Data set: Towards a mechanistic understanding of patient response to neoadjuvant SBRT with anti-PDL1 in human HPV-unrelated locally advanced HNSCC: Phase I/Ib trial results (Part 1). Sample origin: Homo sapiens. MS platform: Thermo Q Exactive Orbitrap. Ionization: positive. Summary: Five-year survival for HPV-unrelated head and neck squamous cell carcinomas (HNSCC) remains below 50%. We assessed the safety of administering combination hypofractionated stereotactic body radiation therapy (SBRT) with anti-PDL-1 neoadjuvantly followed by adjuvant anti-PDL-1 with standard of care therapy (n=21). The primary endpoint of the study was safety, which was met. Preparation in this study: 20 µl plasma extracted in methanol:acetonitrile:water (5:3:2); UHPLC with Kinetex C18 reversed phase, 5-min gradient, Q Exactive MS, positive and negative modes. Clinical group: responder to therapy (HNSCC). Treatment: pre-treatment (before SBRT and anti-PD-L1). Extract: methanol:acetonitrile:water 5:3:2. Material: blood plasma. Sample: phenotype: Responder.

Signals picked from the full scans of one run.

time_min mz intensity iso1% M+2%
2.40 206.058 9.1e3 - -
2.40 156.065 8.6e3 - -
2.40 67.030 7.8e3 - -
2.41 247.096 1.0e4 - -
2.41 116.053 9.6e3 - -
2.41 139.123 6.9e3 - -
2.41 681.324 4.6e4 - -
2.41 688.426 4.1e4 - -
2.41 643.368 3.9e4 - -
2.41 168.113 7.8e3 - -
2.41 280.162 7.2e3 - -
2.41 121.051 6.9e3 - -
2.42 227.104 9.7e3 - -
2.42 299.062 9.0e3 - -
2.42 785.651 8.8e3 - -
2.42 230.104 8.1e3 - -
2.43 374.098 1.1e4 - -
2.43 158.081 1.0e4 - -
2.43 538.149 9.2e3 - -
2.43 299.258 1.5e4 - -
2.43 100.113 1.1e4 - -
2.43 135.003 1.1e4 - -
2.43 172.170 8.8e3 - -
2.43 390.112 7.5e3 - -
2.44 167.056 1.2e4 - -
2.45 180.113 7.3e3 - -
2.46 307.274 5.0e4 - -
2.46 113.060 4.3e4 - -
2.46 147.079 1.4e4 - -
2.46 794.566 1.2e4 - -
2.46 299.079 1.1e4 - -
2.46 800.615 9.0e3 - -
2.46 124.076 8.9e3 - -
2.46 170.096 8.9e3 - -
2.46 87.045 6.9e3 - -
2.46 121.040 6.8e3 - -
2.46 241.074 1.3e4 - -
2.46 118.065 9.1e3 - -
2.47 851.439 4.7e4 51 -
2.47 67.030 9.4e3 - -
2.47 835.602 8.5e3 - -
2.48 846.483 3.9e4 - -
2.48 83.486 2.4e4 - -
2.48 729.589 1.2e4 - -
2.48 766.573 1.1e4 - -
2.48 269.211 1.1e4 - -
2.48 160.080 1.1e4 - -
2.48 544.337 1.0e4 - -
2.48 111.045 9.7e3 - -
2.48 726.560 8.9e3 - -
2.48 595.136 8.8e3 - -
2.48 179.129 8.0e3 - -
2.48 668.176 1.3e4 56 -
2.48 129.102 1.1e4 - -
2.48 281.052 1.0e4 - -
2.48 142.050 9.9e3 - -
2.48 465.128 9.8e3 - -
2.48 178.097 9.3e3 - -
2.48 221.103 7.4e3 - -
2.49 113.060 4.7e4 - -
2.49 184.957 1.4e4 - -
2.49 168.065 1.2e4 - -
2.49 121.059 1.2e4 - -
2.49 224.067 1.0e4 - -
2.49 70.030 9.4e3 - -
2.49 72.058 9.4e3 - -
2.49 216.088 9.3e3 - -
2.49 69.071 8.5e3 - -
2.49 85.062 8.4e3 - -
2.49 127.106 8.3e3 - -
2.49 391.284 8.2e3 - -
2.49 82.043 7.5e3 - -
2.49 153.127 7.2e3 - -
2.49 78.044 7.0e3 - -
2.49 151.087 6.7e3 - -
2.50 108.056 1.4e5 7 -
2.50 192.088 1.1e4 - -
2.50 162.077 9.6e3 - -
2.50 123.069 9.0e3 - -
2.50 106.040 9.0e3 - -
2.50 143.045 8.3e3 - -
2.50 390.111 8.3e3 - -
2.50 257.114 8.2e3 - -
2.50 132.066 7.9e3 - -
2.50 83.037 7.8e3 - -
2.50 336.311 9.2e3 - -
2.50 169.145 8.1e3 - -
2.50 207.033 7.6e3 - -
2.51 103.087 1.0e4 - -
2.51 125.059 1.0e4 - -
2.51 114.043 8.0e3 - -
2.51 196.091 7.8e3 - -
2.51 157.080 6.4e3 - -
2.52 90.977 5.0e4 - -
2.52 762.591 6.1e4 24 -
2.52 146.117 4.2e4 - -
2.52 113.060 4.0e4 - -
2.52 343.295 3.6e4 - -
2.52 682.363 3.0e4 - -
2.52 217.104 2.6e4 - -
2.52 108.081 2.6e4 - -
2.52 725.556 2.5e4 - -
2.52 122.097 2.0e4 - -
2.52 156.041 1.6e4 - -
2.52 518.322 1.5e4 - -
2.52 610.184 1.4e4 - -
2.52 729.589 1.4e4 - -
2.52 234.098 1.4e4 - -
2.52 147.079 1.3e4 - -
2.52 800.615 1.3e4 - -
2.52 129.139 1.2e4 - -
2.52 268.263 1.2e4 - -
2.52 542.321 1.2e4 - -
2.52 73.077 1.1e4 - -
2.52 629.195 1.0e4 - -
2.52 236.998 9.6e3 - -
2.53 654.331 9.4e4 31 -
2.53 637.305 7.0e4 - -
2.53 659.287 3.0e4 - -
2.53 83.040 1.9e4 - -
2.53 430.389 1.7e4 - -
2.53 838.509 1.4e4 - -
2.53 785.651 9.0e3 - -
2.53 222.098 7.5e3 - -
2.54 111.021 1.0e4 - -
2.54 176.101 8.0e3 - -
2.54 151.070 6.9e3 - -
2.54 119.053 8.9e3 - -
2.54 67.030 8.5e3 - -
2.54 141.015 8.1e3 - -
2.54 124.076 7.3e3 - -
2.55 240.232 1.4e4 - -
2.56 167.081 9.3e3 - -
2.56 109.102 9.0e3 - -
2.56 356.069 8.7e3 - -
2.56 831.569 7.7e3 - -
2.56 269.107 1.0e4 - -
2.56 189.077 8.4e3 - -
2.56 182.081 6.9e3 - -
2.57 428.373 5.9e4 - -
2.57 150.128 1.5e4 - -
2.57 227.154 1.3e4 - -
2.57 424.363 1.3e4 - -
2.57 100.113 1.2e4 - -
2.57 733.555 1.0e4 - -
2.57 204.124 9.4e3 - -
2.57 116.053 8.6e3 - -
2.58 80.949 8.8e4 - -
2.58 113.060 4.0e4 - -
2.58 161.078 1.3e4 - -
2.58 131.534 1.2e4 - -
2.58 162.077 1.0e4 - -
2.59 85.068 2.0e4 - -
2.59 121.975 1.6e4 - -
2.59 70.041 1.1e4 - -
2.60 675.676 7.7e4 57 17
2.60 321.315 2.0e4 - -
2.60 811.666 1.5e4 - -
2.60 312.326 1.3e4 - -
2.60 282.279 8.6e3 - -
2.60 879.470 3.6e4 - -
2.60 360.323 1.2e4 - -
2.61 130.098 1.1e4 - -
2.61 127.106 1.1e4 - -
2.61 70.030 8.2e3 - -
2.62 322.077 1.6e4 - -
2.62 147.079 1.5e4 - -
2.62 152.071 1.3e4 - -
2.62 127.062 1.2e4 - -
2.62 465.128 1.1e4 - -
2.62 91.051 9.6e3 - -
2.62 115.039 9.0e3 - -
2.62 166.086 8.7e3 - -
2.62 113.060 5.1e4 - -
2.62 83.082 2.4e4 - -
2.62 83.041 2.4e4 - -
2.62 131.045 1.8e4 - -
2.62 136.076 1.6e4 - -
2.62 298.082 1.4e4 - -
2.62 79.042 1.3e4 - -
2.62 179.129 1.2e4 - -
2.62 216.088 1.2e4 - -
2.62 156.065 1.2e4 - -
2.62 118.065 1.1e4 - -
2.62 111.044 1.1e4 - -
2.62 170.081 1.1e4 - -
2.62 570.457 1.1e4 - -
2.62 134.045 1.1e4 - -
2.62 112.095 1.1e4 - -
2.62 121.051 1.0e4 - -
2.62 179.056 9.5e3 - -
2.62 391.284 9.4e3 - -
2.62 157.097 9.1e3 - -
2.62 216.124 8.8e3 - -
2.62 595.155 8.8e3 - -
2.62 629.195 8.6e3 - -
2.62 94.041 8.1e3 - -
2.62 170.096 8.1e3 - -
2.62 140.127 7.3e3 - -
2.63 468.389 1.7e4 - -
